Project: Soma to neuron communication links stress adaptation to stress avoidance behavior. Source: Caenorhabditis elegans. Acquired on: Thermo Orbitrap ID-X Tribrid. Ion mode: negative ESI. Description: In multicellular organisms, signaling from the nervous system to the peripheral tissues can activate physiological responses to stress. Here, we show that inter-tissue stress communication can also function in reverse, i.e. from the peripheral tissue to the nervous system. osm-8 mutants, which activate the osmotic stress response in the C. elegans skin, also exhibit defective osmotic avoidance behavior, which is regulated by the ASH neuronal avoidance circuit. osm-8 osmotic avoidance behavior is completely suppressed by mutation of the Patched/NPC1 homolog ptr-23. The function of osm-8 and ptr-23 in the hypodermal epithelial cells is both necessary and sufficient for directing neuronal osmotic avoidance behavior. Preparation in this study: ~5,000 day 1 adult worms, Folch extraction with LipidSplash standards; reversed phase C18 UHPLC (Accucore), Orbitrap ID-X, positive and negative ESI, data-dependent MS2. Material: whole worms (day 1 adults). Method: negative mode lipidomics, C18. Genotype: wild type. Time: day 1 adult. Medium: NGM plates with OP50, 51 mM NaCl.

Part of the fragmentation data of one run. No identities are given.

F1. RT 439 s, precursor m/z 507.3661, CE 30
mz: [59.014,200.791,376.421,425.367]
RelativeIntensity: [1.000,0.273,0.318,0.386]

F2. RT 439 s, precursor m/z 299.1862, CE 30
mz: [57.035,59.014,87.009,299.189]
RelativeIntensity: [0.280,0.430,0.512,1.000]

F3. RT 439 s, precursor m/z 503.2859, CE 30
mz: [59.014,70.899,73.030,86.024]
RelativeIntensity: [1.000,0.355,0.287,0.306]

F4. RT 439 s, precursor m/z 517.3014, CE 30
mz: [59.014,97.066,137.848,327.353]
RelativeIntensity: [1.000,0.831,0.659,0.652]

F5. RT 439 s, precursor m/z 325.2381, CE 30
mz: [325.202,325.241,325.278,325.315]
RelativeIntensity: [0.520,1.000,0.387,0.422]

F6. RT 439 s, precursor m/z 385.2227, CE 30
mz: [59.014]
RelativeIntensity: [1.000]

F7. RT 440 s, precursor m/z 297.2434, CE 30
mz: [87.009,297.244]
RelativeIntensity: [0.045,1.000]

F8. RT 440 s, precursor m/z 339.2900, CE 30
mz: [63.408,68.390,71.640,113.246,339.287]
RelativeIntensity: [0.071,0.083,0.075,0.083,1.000]

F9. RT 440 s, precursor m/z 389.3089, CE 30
mz: [59.014,62.104,72.065,87.009,101.838,170.618,185.583]
RelativeIntensity: [1.000,0.078,0.081,0.125,0.067,0.068,0.072]

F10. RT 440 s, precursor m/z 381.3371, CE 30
mz: [86.708,130.902,158.790,381.340]
RelativeIntensity: [0.135,0.154,0.132,1.000]

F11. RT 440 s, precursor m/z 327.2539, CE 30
mz: [59.014,87.009,105.078,231.973,327.257]
RelativeIntensity: [0.518,0.271,0.160,0.169,1.000]

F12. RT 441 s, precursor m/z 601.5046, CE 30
mz: [136.138,188.834,236.082,284.250,430.787]
RelativeIntensity: [0.887,1.000,0.868,0.921,0.991]

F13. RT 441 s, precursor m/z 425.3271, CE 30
mz: [59.014,78.109,297.767,365.344,383.354]
RelativeIntensity: [1.000,0.087,0.065,0.202,0.673]

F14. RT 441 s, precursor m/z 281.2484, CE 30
mz: [237.186,281.249]
RelativeIntensity: [0.006,1.000]

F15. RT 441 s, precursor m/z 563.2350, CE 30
mz: [125.087,191.119,241.211,339.024,503.217]
RelativeIntensity: [0.147,0.154,0.135,0.151,1.000]

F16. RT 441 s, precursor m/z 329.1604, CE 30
mz: [59.014,143.072]
RelativeIntensity: [1.000,0.185]

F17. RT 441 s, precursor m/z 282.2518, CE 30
mz: [68.081,282.252]
RelativeIntensity: [0.075,1.000]

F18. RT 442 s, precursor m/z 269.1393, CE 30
mz: [122.850,269.139]
RelativeIntensity: [0.984,1.000]

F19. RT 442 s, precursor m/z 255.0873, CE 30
mz: [141.029]
RelativeIntensity: [1.000]

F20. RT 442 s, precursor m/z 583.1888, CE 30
mz: [64.015,106.965,141.878,225.009,293.071,296.017,541.449,554.064]
RelativeIntensity: [0.102,0.131,0.124,0.303,1.000,0.112,0.157,0.123]

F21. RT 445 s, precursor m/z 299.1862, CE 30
mz: [59.014,87.009,143.070,217.003,225.866,281.212,299.189]
RelativeIntensity: [0.777,0.382,0.290,0.395,0.274,0.327,1.000]

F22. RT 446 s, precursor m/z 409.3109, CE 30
mz: [218.167,409.311]
RelativeIntensity: [0.008,1.000]

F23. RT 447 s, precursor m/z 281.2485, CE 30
mz: [237.186,281.249]
RelativeIntensity: [0.007,1.000]

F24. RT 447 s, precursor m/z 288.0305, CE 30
mz: [59.014,185.963,203.974,227.973,228.981]
RelativeIntensity: [1.000,0.042,0.115,0.131,0.049]

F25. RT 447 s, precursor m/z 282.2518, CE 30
mz: [68.061,129.002,159.818,282.253]
RelativeIntensity: [0.064,0.061,0.062,1.000]

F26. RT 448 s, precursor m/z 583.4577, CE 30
mz: [225.007,271.824,293.072,397.400,523.432,541.441,583.460]
RelativeIntensity: [0.280,0.227,0.893,0.258,0.290,1.000,0.940]

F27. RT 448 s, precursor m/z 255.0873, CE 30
mz: [173.045]
RelativeIntensity: [1.000]

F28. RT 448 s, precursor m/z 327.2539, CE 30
mz: [57.012,59.014,87.009,118.922,196.248,327.257]
RelativeIntensity: [0.173,0.445,0.233,0.164,0.153,1.000]

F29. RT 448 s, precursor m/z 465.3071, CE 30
mz: [59.014,140.155,405.293,416.877,451.490]
RelativeIntensity: [1.000,0.342,0.359,0.292,0.358]

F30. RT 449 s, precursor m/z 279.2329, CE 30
mz: [52.946,59.014,148.042,279.233]
RelativeIntensity: [0.067,0.096,0.079,1.000]

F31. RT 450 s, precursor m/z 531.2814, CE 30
mz: [59.014,78.050,80.027,87.882,105.849,159.087,378.262]
RelativeIntensity: [1.000,0.290,0.341,0.317,0.375,0.341,0.365]

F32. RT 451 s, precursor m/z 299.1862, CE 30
mz: [59.014,73.030,87.008,99.045,127.039,217.003,281.177,299.189]
RelativeIntensity: [0.714,0.245,0.463,0.311,0.304,0.284,0.331,1.000]

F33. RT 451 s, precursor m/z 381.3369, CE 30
mz: [121.933,162.156,174.021,381.341]
RelativeIntensity: [0.137,0.133,0.139,1.000]

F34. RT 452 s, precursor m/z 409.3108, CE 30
mz: [409.167,409.197,409.311,409.455]
RelativeIntensity: [0.006,0.005,1.000,0.008]

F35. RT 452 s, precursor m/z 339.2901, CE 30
mz: [52.943,59.014,191.836,201.185,339.288]
RelativeIntensity: [0.064,0.080,0.061,0.065,1.000]

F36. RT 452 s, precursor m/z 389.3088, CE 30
mz: [59.014,87.009,342.725,369.281]
RelativeIntensity: [1.000,0.109,0.064,0.066]

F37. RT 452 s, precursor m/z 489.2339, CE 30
mz: [57.035,59.014,78.022,97.066]
RelativeIntensity: [0.307,1.000,0.363,0.267]

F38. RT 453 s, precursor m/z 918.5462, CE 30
mz: [141.017,173.184,258.374,297.476,480.062]
RelativeIntensity: [1.000,0.055,0.055,0.061,0.055]

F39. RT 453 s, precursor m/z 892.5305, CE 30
mz: [141.017,462.320,494.180,572.256,786.324]
RelativeIntensity: [1.000,0.619,0.656,0.576,0.682]

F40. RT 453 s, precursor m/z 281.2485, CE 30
mz: [237.186,281.249]
RelativeIntensity: [0.007,1.000]

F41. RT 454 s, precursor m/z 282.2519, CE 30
mz: [54.615,82.024,83.675,89.509,213.277,227.228,243.718,282.252]
RelativeIntensity: [0.070,0.070,0.055,0.062,0.060,0.072,0.058,1.000]

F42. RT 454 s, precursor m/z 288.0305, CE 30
mz: [59.014,67.977,111.060,185.963,203.973,227.973,228.981]
RelativeIntensity: [1.000,0.020,0.020,0.069,0.111,0.143,0.039]

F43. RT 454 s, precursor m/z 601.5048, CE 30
mz: [92.558,97.066,97.525,106.636,168.663]
RelativeIntensity: [0.632,1.000,0.567,0.574,0.572]

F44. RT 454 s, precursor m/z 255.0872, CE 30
mz: [66.894]
RelativeIntensity: [1.000]

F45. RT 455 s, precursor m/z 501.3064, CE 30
mz: [59.014,73.987,113.061,250.107]
RelativeIntensity: [1.000,0.212,0.267,0.235]

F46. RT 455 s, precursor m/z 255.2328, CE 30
mz: [87.009,255.232]
RelativeIntensity: [0.006,1.000]

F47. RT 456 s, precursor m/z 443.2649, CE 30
mz: [57.035,59.014,217.870,393.680]
RelativeIntensity: [0.251,1.000,0.178,0.221]

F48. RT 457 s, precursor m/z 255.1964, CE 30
mz: [173.046,255.197]
RelativeIntensity: [0.060,1.000]

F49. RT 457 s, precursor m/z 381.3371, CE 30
mz: [71.040,76.937,224.199,381.340]
RelativeIntensity: [0.118,0.130,0.127,1.000]

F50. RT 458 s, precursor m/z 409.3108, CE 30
mz: [67.103,82.732,102.841,409.314]
RelativeIntensity: [0.171,0.139,0.134,1.000]

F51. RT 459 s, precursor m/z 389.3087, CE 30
mz: [55.946,59.014,59.140,63.899,82.740,82.821,105.743,118.596,124.239]
RelativeIntensity: [0.061,1.000,0.056,0.060,0.062,0.056,0.065,0.061,0.069]

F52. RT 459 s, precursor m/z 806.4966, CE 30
mz: [269.822,301.219,317.264,587.131]
RelativeIntensity: [0.621,1.000,0.613,0.536]

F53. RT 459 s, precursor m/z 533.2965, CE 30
mz: [59.014,83.067,470.654,505.013]
RelativeIntensity: [1.000,0.423,0.467,0.510]

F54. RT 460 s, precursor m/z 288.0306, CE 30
mz: [59.014,185.963,203.973,227.973,228.981]
RelativeIntensity: [1.000,0.034,0.096,0.158,0.040]

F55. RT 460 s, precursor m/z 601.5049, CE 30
mz: [355.222,416.081,470.391]
RelativeIntensity: [0.864,0.802,1.000]

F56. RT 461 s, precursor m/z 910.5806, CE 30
mz: [236.100,267.021,277.164,295.265,315.197,339.250]
RelativeIntensity: [0.226,0.194,0.189,1.000,0.362,0.209]

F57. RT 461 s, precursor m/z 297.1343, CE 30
mz: [59.014]
RelativeIntensity: [1.000]

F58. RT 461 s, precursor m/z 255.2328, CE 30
mz: [87.008,255.232]
RelativeIntensity: [0.008,1.000]

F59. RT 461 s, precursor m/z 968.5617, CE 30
mz: [107.026,141.017,198.016,269.328]
RelativeIntensity: [0.035,1.000,0.032,0.042]

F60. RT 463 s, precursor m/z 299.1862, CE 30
mz: [59.014,87.009,111.045,299.188]
RelativeIntensity: [0.851,0.791,0.309,1.000]

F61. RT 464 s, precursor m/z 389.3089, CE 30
mz: [59.014,86.938,87.008,95.050]
RelativeIntensity: [1.000,0.050,0.085,0.049]

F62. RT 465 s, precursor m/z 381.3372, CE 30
mz: [67.248,71.059,141.112,290.406,381.340]
RelativeIntensity: [0.121,0.117,0.135,0.108,1.000]

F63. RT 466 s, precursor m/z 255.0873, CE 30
mz: [255.126,255.161,255.197,255.233,255.261]
RelativeIntensity: [0.008,0.018,0.125,1.000,0.017]
